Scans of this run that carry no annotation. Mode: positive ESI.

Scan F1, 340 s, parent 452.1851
105.0340 (38), 107.0411 (9), 123.0438 (8), 155.1066 (7), 159.0760 (7), 177.0898 (100), 178.0952 (9), 225.1603 (7), 280.2158 (8), 299.1883 (8), 309.1987 (13), 319.1535 (7), 349.0576 (7), 361.1584 (9)

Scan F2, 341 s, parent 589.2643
105.0342 (6), 149.0586 (12), 155.0966 (3), 337.1008 (4), 351.1170 (4), 352.1252 (2), 363.1484 (3), 365.1315 (4), 383.1867 (2), 410.3257 (9), 427.2250 (4), 569.3354 (3), 571.3301 (3), 589.2601 (100)

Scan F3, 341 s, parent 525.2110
106.0362 (11), 125.0966 (12), 163.0752 (9), 177.0907 (19), 178.0906 (9), 201.1157 (13), 202.1132 (10), 283.0966 (9), 363.1734 (11), 475.3038 (12), 522.2227 (8), 523.1980 (17), 523.3170 (13), 525.2090 (100)

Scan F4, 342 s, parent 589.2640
105.0317 (11), 177.0888 (6), 240.1387 (6), 245.1382 (9), 261.1082 (8), 351.1217 (19), 352.1175 (8), 401.2404 (8), 570.3204 (8), 585.3198 (8), 586.3278 (53), 587.2690 (7), 587.3300 (31), 589.2606 (100)

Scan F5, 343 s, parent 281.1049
105.0327 (11), 123.0096 (3), 141.0191 (5), 153.0271 (5), 160.9869 (3), 177.0894 (5), 185.0088 (8), 221.0295 (4), 226.0825 (15), 239.0624 (4), 257.0654 (4), 275.0787 (12), 279.2336 (4), 281.1031 (100)

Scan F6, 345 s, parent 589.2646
205.1603 (4), 227.1257 (6), 261.1134 (5), 311.2517 (3), 321.1055 (4), 329.1688 (3), 332.1767 (3), 348.1000 (3), 369.2777 (3), 468.2841 (5), 579.3565 (4), 586.3232 (4), 587.2773 (13), 589.2615 (100)

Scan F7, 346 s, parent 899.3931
119.0841 (10), 133.0982 (9), 145.0959 (11), 167.0826 (10), 169.1028 (11), 191.0865 (8), 198.1392 (10), 211.1470 (9), 480.2344 (8), 539.2593 (11), 780.3486 (8), 819.3986 (8), 896.4528 (8), 899.3895 (100)

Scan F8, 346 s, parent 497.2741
184.0686 (10), 223.2136 (6), 255.1516 (7), 257.1052 (6), 259.1026 (11), 267.1540 (6), 300.1623 (6), 322.2083 (6), 337.1120 (6), 347.1659 (6), 377.1358 (6), 421.2180 (6), 495.2460 (6), 497.2711 (100)

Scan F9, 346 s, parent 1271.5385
117.0689 (16), 650.3486 (9), 852.3802 (12), 911.4037 (13), 912.4191 (12), 971.4262 (11), 1031.4366 (16), 1091.4661 (13), 1092.4896 (14), 1151.4854 (32), 1152.4972 (12), 1211.5087 (26), 1212.5118 (12), 1271.5250 (100)

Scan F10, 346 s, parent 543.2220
127.1116 (1), 143.1046 (1), 177.0904 (2), 178.0925 (1), 199.0975 (1), 337.0996 (1), 378.2039 (1), 401.2075 (1), 498.4924 (2), 507.4968 (1), 509.9988 (1), 524.2396 (1), 541.3648 (1), 543.2189 (100)

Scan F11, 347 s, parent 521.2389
105.0317 (85), 133.0601 (15), 177.0913 (100), 178.0910 (27), 199.0947 (57), 200.1049 (24), 201.1088 (14), 297.2005 (16), 327.1506 (28), 345.1495 (22), 377.1882 (17), 399.1972 (43), 467.3578 (15), 519.3173 (23)

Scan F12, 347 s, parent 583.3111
105.0320 (19), 153.0927 (12), 197.0102 (15), 225.1335 (12), 227.1246 (13), 261.1087 (10), 273.1678 (16), 337.1047 (10), 350.1580 (10), 549.3303 (10), 549.4174 (12), 581.2859 (10), 581.3615 (17), 583.3068 (100)

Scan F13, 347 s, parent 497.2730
105.0317 (17), 117.0883 (10), 174.0518 (10), 177.0897 (15), 179.0706 (22), 213.1213 (10), 223.1293 (10), 261.1794 (10), 279.1952 (10), 280.0941 (10), 313.2779 (14), 320.1773 (10), 459.8537 (12), 497.2710 (100)

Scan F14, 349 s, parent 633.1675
153.0282 (4), 163.0760 (3), 293.1848 (4), 307.0928 (100), 307.1571 (3), 308.0965 (22), 309.0976 (3), 327.0744 (3), 328.0780 (2), 349.0589 (53), 350.0617 (15), 367.0699 (3), 377.1963 (2), 471.2514 (2)

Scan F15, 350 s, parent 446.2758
101.0583 (7), 149.0123 (7), 177.0919 (7), 188.1354 (8), 219.0981 (7), 231.2240 (8), 325.1666 (7), 343.1818 (8), 399.1109 (7), 411.2363 (8), 427.2007 (8), 429.2450 (100), 430.2546 (25), 443.2081 (7)

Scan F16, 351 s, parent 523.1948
105.0353 (9), 165.0872 (9), 177.0891 (11), 192.1103 (10), 233.0798 (39), 234.0745 (10), 271.1759 (10), 293.1973 (9), 294.2058 (9), 386.4710 (9), 506.2457 (12), 519.0114 (9), 521.2944 (10), 523.1906 (100)

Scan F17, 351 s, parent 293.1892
98.9846 (25), 129.0531 (10), 153.0300 (100), 154.0331 (11), 164.0339 (8), 191.1113 (7), 201.1125 (11), 209.1176 (8), 217.1895 (7), 220.2119 (8), 230.1942 (7), 231.2028 (7), 259.2029 (11), 261.2277 (7)

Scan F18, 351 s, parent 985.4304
105.0696 (16), 117.0669 (17), 141.0709 (14), 143.0805 (19), 169.0988 (23), 185.1288 (15), 235.1495 (14), 363.2273 (24), 566.2778 (13), 625.3018 (14), 685.3159 (17), 687.3267 (14), 805.3449 (20), 985.4257 (100)

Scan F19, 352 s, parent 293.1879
98.9831 (23), 105.0349 (4), 119.0824 (7), 152.9502 (4), 153.0306 (100), 154.0311 (6), 159.1162 (5), 194.1106 (6), 201.1096 (10), 203.1322 (5), 215.0180 (4), 216.1068 (4), 231.2119 (5), 274.1634 (4)

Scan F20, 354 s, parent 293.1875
90.8672 (3), 97.0996 (3), 98.9829 (24), 129.0564 (3), 137.0921 (3), 149.0268 (3), 153.0304 (100), 154.0328 (8), 155.0360 (5), 155.0992 (3), 159.0761 (3), 161.0203 (3), 201.1104 (5), 203.1152 (3)

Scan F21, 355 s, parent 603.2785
105.0327 (9), 163.0743 (14), 175.1157 (7), 227.1637 (6), 259.0874 (6), 261.1093 (54), 262.1109 (13), 265.1610 (7), 315.1667 (7), 361.2076 (5), 365.1353 (33), 366.1392 (9), 431.2000 (7), 603.2784 (100)

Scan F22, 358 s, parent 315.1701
105.0331 (25), 112.0810 (3), 123.0429 (4), 149.0583 (92), 150.0621 (10), 151.0661 (3), 175.0113 (16), 177.0889 (15), 178.0917 (4), 186.0469 (3), 209.1233 (3), 226.1460 (3), 313.1584 (10), 315.1680 (100)

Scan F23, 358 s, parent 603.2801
105.0330 (4), 111.0417 (6), 129.0622 (4), 153.0302 (7), 177.0919 (4), 261.1096 (10), 293.1873 (17), 294.1893 (5), 315.1697 (8), 365.1351 (20), 417.2289 (4), 587.3042 (7), 601.3661 (7), 603.2774 (100)

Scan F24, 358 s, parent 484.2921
101.0578 (14), 105.0318 (25), 141.1124 (13), 177.0890 (100), 178.0922 (15), 185.1125 (11), 201.1104 (11), 267.1562 (10), 267.9313 (9), 273.1671 (54), 449.2499 (18), 463.2794 (15), 465.3169 (16), 467.2565 (19)

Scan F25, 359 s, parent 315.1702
105.0327 (18), 149.0592 (61), 150.0619 (10), 175.0113 (7), 177.0903 (8), 178.0933 (3), 219.2040 (7), 226.0854 (4), 239.1571 (4), 267.1931 (3), 277.1771 (3), 313.1611 (7), 313.2277 (4), 315.1682 (100)

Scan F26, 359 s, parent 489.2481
163.0753 (16), 208.9825 (11), 226.0294 (11), 273.1730 (11), 295.2195 (11), 297.2280 (12), 325.1916 (11), 426.1436 (15), 437.3292 (11), 451.2653 (14), 473.2716 (32), 474.2809 (18), 487.3389 (27), 489.2463 (100)

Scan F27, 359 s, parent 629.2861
133.0808 (9), 141.1205 (11), 184.1292 (7), 234.1170 (7), 277.2168 (11), 280.2073 (7), 293.1850 (10), 337.1030 (100), 338.1056 (18), 339.1103 (8), 595.3991 (8), 621.3830 (15), 627.3716 (7), 627.4161 (14)

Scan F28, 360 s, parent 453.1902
105.0335 (19), 115.0742 (12), 121.0626 (6), 145.1224 (5), 163.1343 (5), 177.0890 (45), 178.0897 (7), 217.1014 (6), 255.1557 (6), 273.1676 (5), 315.1772 (10), 317.1936 (17), 377.1969 (6), 453.1853 (100)

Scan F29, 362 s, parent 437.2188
105.0324 (18), 106.0352 (3), 111.0410 (1), 115.0745 (18), 116.0772 (2), 123.0457 (2), 160.9899 (1), 177.0900 (100), 178.0922 (10), 179.0976 (1), 315.1794 (12), 316.1798 (1), 377.1929 (5), 378.2005 (2)

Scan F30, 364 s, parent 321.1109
105.0329 (4), 150.1014 (3), 164.1025 (3), 177.0871 (5), 178.0950 (3), 181.0584 (3), 183.1349 (3), 207.1842 (3), 223.1363 (3), 249.1815 (3), 317.9648 (4), 321.1082 (100)

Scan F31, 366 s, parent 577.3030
101.0582 (3), 105.0323 (25), 106.0362 (2), 111.0440 (9), 123.0438 (4), 129.0549 (2), 137.0956 (1), 177.0901 (58), 178.0929 (7), 201.1077 (1), 255.1593 (5), 377.1958 (9), 378.1985 (2), 577.3005 (100)

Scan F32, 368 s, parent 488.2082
105.0323 (11), 123.0441 (4), 163.0743 (6), 177.0883 (13), 257.0664 (11), 275.0792 (15), 317.1322 (100), 318.1331 (5), 320.1380 (47), 321.1388 (7), 385.1127 (9), 439.1706 (9), 457.1713 (16), 458.1784 (7)

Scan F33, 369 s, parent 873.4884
101.0587 (4), 111.0434 (14), 129.0549 (7), 165.0872 (9), 201.1117 (31), 202.1161 (7), 255.1571 (7), 273.1678 (17), 274.1699 (4), 365.1343 (4), 401.2100 (9), 473.2733 (6), 801.4367 (5), 873.4846 (100)

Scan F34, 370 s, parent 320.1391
111.0122 (6), 129.0228 (7), 177.0891 (12), 178.0959 (6), 185.0091 (10), 194.0523 (8), 198.0133 (6), 206.0925 (6), 222.0270 (6), 246.1498 (7), 275.0792 (14), 277.1439 (7), 282.2489 (7), 320.1380 (100)

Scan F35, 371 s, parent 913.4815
111.0422 (12), 129.0477 (7), 129.0685 (7), 216.1241 (7), 431.2716 (8), 441.2141 (10), 495.2552 (21), 579.3134 (8), 641.3124 (16), 695.3568 (8), 696.3531 (10), 909.5248 (10), 911.4644 (13), 913.4714 (100)

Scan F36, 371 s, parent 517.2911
101.0589 (7), 111.0414 (12), 129.0544 (5), 130.0569 (4), 227.1277 (5), 245.1412 (4), 265.1192 (3), 313.1652 (4), 321.1136 (5), 329.2661 (6), 481.3560 (11), 499.3573 (4), 515.3682 (6), 517.2885 (100)

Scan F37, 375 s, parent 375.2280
105.0328 (7), 115.0769 (4), 138.0551 (5), 172.1032 (4), 177.0838 (4), 180.1074 (4), 235.0691 (23), 236.0724 (4), 245.1215 (8), 268.0353 (5), 306.7320 (5), 337.1047 (6), 358.2249 (4), 375.2259 (100)

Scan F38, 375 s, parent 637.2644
105.0317 (14), 165.0156 (6), 221.1185 (8), 337.1005 (19), 338.1080 (14), 365.1306 (10), 366.1423 (8), 583.3687 (8), 634.3372 (7), 634.3846 (9), 635.2789 (8), 635.3840 (9), 635.4218 (9), 637.2585 (100)

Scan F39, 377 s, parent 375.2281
95.0495 (2), 97.0956 (2), 105.0322 (5), 120.0694 (2), 135.1211 (2), 161.1010 (2), 161.1338 (2), 177.0893 (2), 235.0698 (18), 245.1243 (6), 341.2495 (2), 373.1541 (2), 373.2368 (2), 375.2272 (100)

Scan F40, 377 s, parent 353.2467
95.0844 (8), 123.0195 (16), 125.0922 (8), 131.1054 (100), 132.1090 (8), 149.1170 (8), 181.0565 (7), 195.0755 (15), 213.0874 (47), 215.1053 (9), 296.0910 (10), 303.1768 (8), 343.0551 (8), 351.2047 (19)

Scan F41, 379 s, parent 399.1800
101.0572 (7), 104.0570 (8), 105.0326 (57), 123.0791 (7), 125.0588 (7), 157.0962 (7), 177.0900 (88), 178.0953 (13), 261.1118 (7), 277.1454 (7), 337.1484 (7), 397.2183 (9), 397.2892 (12), 399.1758 (100)

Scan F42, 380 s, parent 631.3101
111.0427 (5), 119.0463 (4), 133.0880 (4), 152.1140 (3), 167.0810 (3), 191.1059 (6), 240.1418 (3), 269.1497 (3), 337.1030 (22), 421.1624 (4), 438.7712 (4), 617.4121 (4), 628.9163 (3), 631.3065 (100)

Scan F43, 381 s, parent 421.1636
111.1191 (11), 121.0342 (10), 145.0945 (10), 163.0760 (9), 194.0439 (9), 261.1247 (10), 263.2381 (10), 308.2485 (9), 341.2640 (100), 342.2684 (33), 401.2230 (10), 402.2247 (11), 419.2751 (19), 421.1595 (19)

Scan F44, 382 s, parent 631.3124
133.1037 (8), 183.1404 (8), 227.1217 (10), 281.2265 (8), 337.1056 (23), 403.2162 (8), 515.7145 (8), 593.3173 (8), 597.3630 (8), 598.3596 (10), 611.3976 (8), 617.4252 (11), 629.3213 (8), 631.3077 (100)

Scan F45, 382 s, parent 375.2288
105.0336 (7), 119.0469 (6), 129.1267 (2), 153.0239 (2), 163.0746 (13), 164.0764 (8), 168.1075 (2), 177.0909 (27), 178.0937 (2), 235.0676 (13), 245.2274 (4), 246.9771 (3), 355.2786 (2), 375.2260 (100)

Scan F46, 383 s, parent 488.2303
105.0328 (41), 106.0330 (7), 149.0584 (100), 177.0903 (56), 178.0974 (16), 349.1614 (16), 351.1669 (8), 406.1918 (7), 437.1772 (8), 460.1991 (8), 471.1926 (9), 485.3338 (14), 486.3419 (7), 488.2320 (44)

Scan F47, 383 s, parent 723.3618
105.0329 (32), 111.0428 (10), 177.0901 (100), 178.0930 (12), 201.1107 (45), 377.1945 (42), 378.1983 (14), 379.1494 (9), 401.2156 (40), 402.2183 (9), 529.2651 (15), 577.3005 (48), 578.3026 (16), 705.3459 (9)

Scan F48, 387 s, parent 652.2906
105.0321 (13), 106.0356 (9), 177.0891 (100), 178.0934 (8), 287.1655 (9), 337.1025 (88), 338.1051 (13), 339.1090 (12), 339.2838 (7), 365.1365 (9), 377.1946 (29), 619.3750 (9), 647.4387 (7), 649.4343 (7)

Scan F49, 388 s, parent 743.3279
105.0328 (14), 109.0975 (7), 111.1211 (7), 175.0788 (8), 177.0897 (17), 221.1273 (10), 241.1565 (7), 309.1916 (8), 421.1765 (8), 481.3572 (8), 545.2475 (7), 729.5402 (8), 741.4031 (11), 743.3228 (100)

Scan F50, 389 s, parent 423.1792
105.0319 (9), 107.0021 (5), 143.0685 (7), 177.0904 (22), 178.0915 (7), 191.1772 (10), 276.1683 (5), 335.1910 (8), 373.2156 (5), 409.3312 (5), 416.4778 (5), 420.2771 (12), 421.2744 (11), 423.1767 (100)

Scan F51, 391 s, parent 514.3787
133.0832 (10), 171.1017 (9), 221.1333 (11), 415.2656 (11), 497.3445 (12), 505.8643 (40), 506.3643 (21), 506.8627 (18), 508.3351 (15), 508.8458 (19), 509.3327 (10), 512.3363 (21), 512.8224 (13), 514.3743 (100)

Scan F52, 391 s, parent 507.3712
133.0833 (26), 177.1104 (15), 273.1688 (12), 274.1750 (13), 414.7584 (20), 429.3170 (28), 483.2931 (14), 498.8519 (44), 499.3614 (32), 499.8570 (15), 501.8362 (13), 505.3068 (15), 505.8581 (48), 507.3656 (100)

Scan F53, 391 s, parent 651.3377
133.0851 (3), 175.0947 (2), 177.1149 (2), 221.1346 (2), 337.1046 (26), 338.1069 (6), 339.1181 (2), 365.1351 (3), 631.3542 (2), 635.4409 (2), 648.9310 (8), 649.3803 (3), 649.4444 (6), 651.3344 (100)

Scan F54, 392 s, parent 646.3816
111.0424 (24), 129.0526 (25), 130.0592 (13), 215.1280 (16), 269.1824 (12), 271.2588 (13), 337.1031 (18), 538.8315 (11), 629.3526 (100), 630.3536 (28), 637.9367 (34), 640.4143 (16), 644.4891 (26), 646.3749 (71)

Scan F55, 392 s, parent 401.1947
105.0302 (7), 113.9812 (5), 218.1721 (5), 239.1694 (7), 269.1172 (5), 310.0979 (6), 317.7487 (5), 363.2850 (8), 373.2311 (5), 398.3446 (5), 399.0791 (5), 399.1545 (5), 399.3039 (49), 401.1906 (100)

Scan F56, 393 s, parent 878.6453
177.0866 (4), 259.0856 (3), 273.1471 (3), 365.1443 (3), 477.1351 (3), 591.7399 (3), 635.3650 (3), 664.3021 (3), 799.4943 (4), 850.5462 (3), 857.5336 (3), 861.6064 (6), 876.6174 (4), 878.6415 (100)

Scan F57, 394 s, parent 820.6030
133.0826 (6), 168.1101 (6), 230.1218 (6), 281.1004 (6), 283.2662 (14), 310.1995 (6), 549.3027 (6), 752.5139 (6), 803.5690 (15), 805.5900 (7), 817.5035 (12), 817.5957 (8), 818.5891 (10), 820.5978 (100)

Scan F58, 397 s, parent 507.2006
105.0302 (10), 133.0858 (9), 144.0766 (6), 155.0984 (10), 163.0756 (9), 177.1100 (17), 183.2104 (10), 199.1249 (8), 221.1362 (7), 243.1492 (12), 254.1397 (7), 327.1996 (14), 406.7524 (8), 507.1967 (100)

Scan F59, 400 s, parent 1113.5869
129.0508 (6), 181.1068 (5), 201.1121 (9), 207.1186 (7), 400.7411 (5), 441.2029 (5), 473.2693 (6), 641.3107 (9), 642.3145 (6), 695.3587 (8), 895.4695 (6), 901.9097 (7), 1109.6279 (7), 1113.5831 (100)

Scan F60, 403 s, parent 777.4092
105.0318 (15), 111.0419 (14), 123.0444 (4), 129.0546 (4), 177.0899 (35), 178.0947 (4), 183.0994 (4), 201.1103 (8), 221.1343 (3), 255.1558 (3), 377.1949 (29), 378.1999 (8), 774.5615 (4), 777.4044 (100)

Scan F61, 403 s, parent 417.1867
105.0317 (7), 177.0906 (10), 178.0905 (3), 201.1124 (3), 257.0691 (11), 259.0823 (3), 273.1674 (4), 275.0789 (12), 276.0805 (2), 318.1944 (2), 323.1299 (2), 379.1125 (2), 385.1187 (4), 417.1848 (100)

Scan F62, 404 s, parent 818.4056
105.0324 (7), 111.0431 (3), 123.0438 (3), 177.0902 (15), 201.1113 (6), 273.1698 (5), 417.1820 (6), 441.2065 (7), 495.2529 (6), 545.2367 (6), 546.2410 (3), 599.2853 (3), 695.3569 (3), 818.4012 (100)

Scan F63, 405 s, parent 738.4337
103.0207 (7), 147.0465 (18), 148.0476 (4), 191.0724 (5), 221.0835 (12), 222.0824 (4), 239.0936 (14), 367.1778 (4), 381.2596 (18), 382.2645 (4), 541.3044 (23), 542.3052 (11), 543.3057 (4), 738.4302 (100)

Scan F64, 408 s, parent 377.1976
105.0327 (16), 106.0366 (2), 111.0433 (2), 123.0431 (1), 129.0536 (1), 133.0845 (3), 177.0900 (28), 178.0919 (3), 183.1005 (4), 195.1220 (9), 201.1094 (3), 202.1127 (1), 255.1590 (3), 377.1956 (100)

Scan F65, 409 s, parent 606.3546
103.0212 (11), 145.0665 (10), 147.0464 (41), 161.0968 (10), 189.0946 (8), 191.0730 (25), 235.0992 (12), 279.1248 (11), 367.1788 (9), 409.2245 (100), 410.2265 (32), 411.2253 (8), 571.3113 (10), 606.3503 (67)

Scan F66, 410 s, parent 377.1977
105.0324 (25), 111.0430 (7), 123.0432 (4), 129.0529 (9), 133.0847 (5), 177.0897 (36), 178.0940 (6), 183.1017 (5), 195.1217 (39), 196.1252 (4), 201.1093 (9), 255.1575 (6), 341.2669 (4), 377.1949 (100)

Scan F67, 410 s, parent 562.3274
103.0203 (8), 147.0463 (37), 177.0886 (9), 189.0919 (15), 191.0721 (18), 221.0830 (8), 235.0990 (20), 265.1091 (10), 277.1416 (9), 365.1977 (100), 366.2012 (29), 367.2000 (8), 473.3039 (9), 562.3246 (29)

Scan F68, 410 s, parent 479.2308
133.0858 (8), 177.1110 (6), 183.2071 (3), 189.0935 (4), 195.1207 (2), 221.1375 (3), 271.2612 (3), 277.1433 (8), 279.1412 (3), 283.1736 (24), 315.2847 (2), 465.3776 (39), 466.3786 (4), 479.2269 (100)

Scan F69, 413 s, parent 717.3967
101.0582 (5), 111.0422 (6), 201.1108 (6), 273.1673 (4), 423.2025 (4), 441.1982 (5), 473.2561 (4), 475.2838 (4), 495.2578 (17), 513.2650 (13), 514.2699 (6), 577.2408 (6), 679.3990 (5), 717.3943 (100)

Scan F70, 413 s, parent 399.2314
105.0324 (28), 107.0350 (4), 117.0001 (5), 123.0460 (4), 177.0895 (100), 178.0943 (18), 195.1228 (8), 197.1973 (4), 201.1122 (4), 226.0832 (4), 230.1609 (5), 361.2076 (4), 375.2733 (4), 379.3321 (4)

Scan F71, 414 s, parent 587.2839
101.0612 (4), 105.0322 (9), 129.0544 (3), 141.0921 (3), 168.1049 (3), 177.0884 (21), 244.1700 (3), 245.1651 (2), 263.1266 (3), 377.1905 (4), 529.1652 (2), 559.8366 (2), 571.4352 (2), 587.2802 (100)

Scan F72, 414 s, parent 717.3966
111.0459 (13), 151.1042 (8), 245.1340 (7), 311.1210 (9), 327.1771 (8), 355.2893 (10), 365.1374 (13), 401.2296 (9), 497.2601 (9), 507.3688 (7), 513.2682 (17), 651.4312 (9), 714.4316 (10), 717.3953 (100)

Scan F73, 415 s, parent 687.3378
101.0577 (2), 105.0315 (3), 143.1048 (6), 171.1031 (2), 177.0882 (5), 177.1113 (4), 178.0958 (4), 227.1265 (2), 283.2599 (3), 355.2872 (3), 365.1371 (2), 503.2979 (4), 685.5117 (4), 687.3337 (100)

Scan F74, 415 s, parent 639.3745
107.0844 (4), 147.0674 (4), 175.0938 (6), 199.1690 (6), 283.2521 (7), 309.1893 (6), 325.1931 (10), 337.1032 (8), 435.3279 (7), 437.3316 (6), 459.2828 (9), 578.5242 (4), 637.3472 (5), 639.3705 (100)

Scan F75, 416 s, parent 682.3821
143.1051 (76), 144.1116 (15), 145.1018 (16), 177.0906 (44), 283.2617 (16), 315.2855 (14), 337.1054 (98), 338.1016 (34), 365.1323 (100), 366.1410 (39), 377.1932 (30), 395.2677 (14), 679.4358 (18), 682.3801 (33)

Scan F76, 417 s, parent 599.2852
105.0329 (5), 133.0836 (3), 177.0887 (13), 178.0946 (2), 179.0937 (2), 255.1546 (2), 277.1420 (3), 377.1915 (8), 378.1990 (3), 379.1938 (2), 415.2490 (3), 505.2362 (3), 507.2572 (2), 599.2822 (100)

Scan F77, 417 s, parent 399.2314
105.0328 (48), 106.0357 (5), 123.0406 (4), 154.0537 (3), 161.9956 (3), 177.0905 (100), 178.0941 (13), 179.0974 (3), 202.1134 (3), 278.1014 (3), 396.2775 (5), 397.2662 (3), 397.3336 (4), 397.4604 (4)

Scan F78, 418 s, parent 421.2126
99.0784 (3), 105.0323 (19), 105.0736 (3), 124.0516 (3), 133.0860 (5), 177.0882 (9), 183.2077 (3), 195.1229 (3), 233.0840 (3), 239.1462 (11), 267.1249 (4), 281.0532 (8), 377.3253 (3), 421.2103 (100)

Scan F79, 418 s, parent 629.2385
105.0349 (5), 153.0682 (3), 155.0918 (3), 163.0756 (4), 168.9929 (3), 177.0876 (3), 261.1086 (3), 275.0793 (3), 284.2521 (3), 343.1180 (3), 395.2755 (5), 421.2059 (6), 583.3068 (4), 629.2337 (100)

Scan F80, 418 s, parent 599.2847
105.0315 (6), 133.0845 (6), 177.1170 (7), 255.2296 (14), 261.1217 (5), 271.2563 (6), 275.1519 (4), 365.1302 (6), 377.1942 (5), 378.1932 (5), 415.2568 (6), 503.3022 (4), 597.4620 (7), 599.2807 (100)

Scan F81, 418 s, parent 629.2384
105.0325 (9), 144.0815 (2), 163.0723 (7), 164.0784 (4), 183.2132 (2), 188.1109 (2), 261.1130 (5), 263.1367 (2), 275.0859 (2), 350.7128 (3), 388.2201 (2), 421.2011 (2), 627.3373 (2), 629.2362 (100)

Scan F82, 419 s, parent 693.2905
105.0329 (11), 149.0569 (19), 177.0899 (6), 178.0960 (6), 221.1335 (4), 337.1033 (4), 350.1649 (4), 355.2792 (3), 378.2025 (3), 383.2436 (3), 677.4633 (3), 690.0051 (3), 691.2101 (3), 693.2873 (100)

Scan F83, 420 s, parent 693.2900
133.1026 (6), 135.0836 (7), 149.0592 (7), 177.0902 (7), 251.0448 (15), 268.8075 (6), 322.1621 (5), 323.1799 (8), 337.1057 (11), 365.1400 (13), 550.2630 (7), 689.4810 (7), 691.4985 (6), 693.2847 (100)

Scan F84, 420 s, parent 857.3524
105.0322 (27), 111.0437 (5), 177.0898 (44), 281.0536 (6), 338.1460 (5), 460.2847 (5), 578.2996 (14), 599.2820 (6), 605.2806 (5), 606.0978 (5), 690.4994 (6), 786.0651 (6), 812.3740 (5), 857.3461 (100)

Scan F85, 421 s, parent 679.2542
199.1199 (5), 283.2607 (6), 311.2954 (6), 337.1035 (100), 338.1054 (21), 365.1344 (94), 366.1411 (28), 367.1396 (8), 666.9948 (5), 667.4639 (6), 675.4724 (7), 675.9664 (11), 676.4670 (6), 676.9879 (7)

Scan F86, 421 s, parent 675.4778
105.0322 (4), 133.0840 (8), 163.0717 (5), 201.1083 (7), 337.1034 (40), 365.1349 (100), 366.1368 (7), 401.2181 (5), 453.3328 (4), 671.9537 (4), 672.4730 (4), 673.3150 (6), 673.4583 (5), 675.4752 (17)

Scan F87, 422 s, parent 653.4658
133.0825 (7), 183.0967 (6), 201.1108 (13), 228.1359 (7), 273.1688 (16), 337.1024 (100), 338.1055 (25), 339.1106 (8), 365.1331 (10), 401.2104 (7), 428.2468 (6), 646.8651 (6), 651.3249 (12), 653.4615 (18)

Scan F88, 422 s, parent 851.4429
105.0346 (26), 111.0423 (16), 159.0786 (11), 311.2977 (12), 319.9533 (10), 377.1906 (70), 378.1968 (19), 407.3227 (10), 738.8152 (11), 781.9900 (10), 831.4564 (11), 848.6530 (11), 849.5546 (26), 851.4313 (100)

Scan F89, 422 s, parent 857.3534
177.0873 (14), 181.1121 (10), 183.1001 (12), 207.1357 (10), 377.1950 (16), 378.2029 (15), 399.1794 (19), 408.8368 (11), 417.1917 (10), 418.1920 (14), 481.1604 (17), 535.2147 (10), 757.9980 (10), 857.3489 (100)

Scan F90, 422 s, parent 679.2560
177.0887 (24), 273.1680 (7), 337.1036 (62), 338.1039 (9), 339.1171 (6), 365.1342 (100), 366.1380 (29), 367.1393 (8), 377.1921 (5), 401.2164 (12), 595.3141 (12), 676.8173 (6), 677.4031 (11), 677.4459 (7)

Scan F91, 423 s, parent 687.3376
105.0325 (35), 177.0897 (82), 345.2249 (43), 346.2292 (13), 377.1954 (48), 378.1953 (23), 415.2251 (15), 546.3321 (10), 549.2653 (17), 550.2659 (14), 667.3691 (16), 684.3925 (32), 685.3941 (25), 687.3345 (100)

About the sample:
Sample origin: Homo sapiens
Acquired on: maXis
Material: skin swab
Study: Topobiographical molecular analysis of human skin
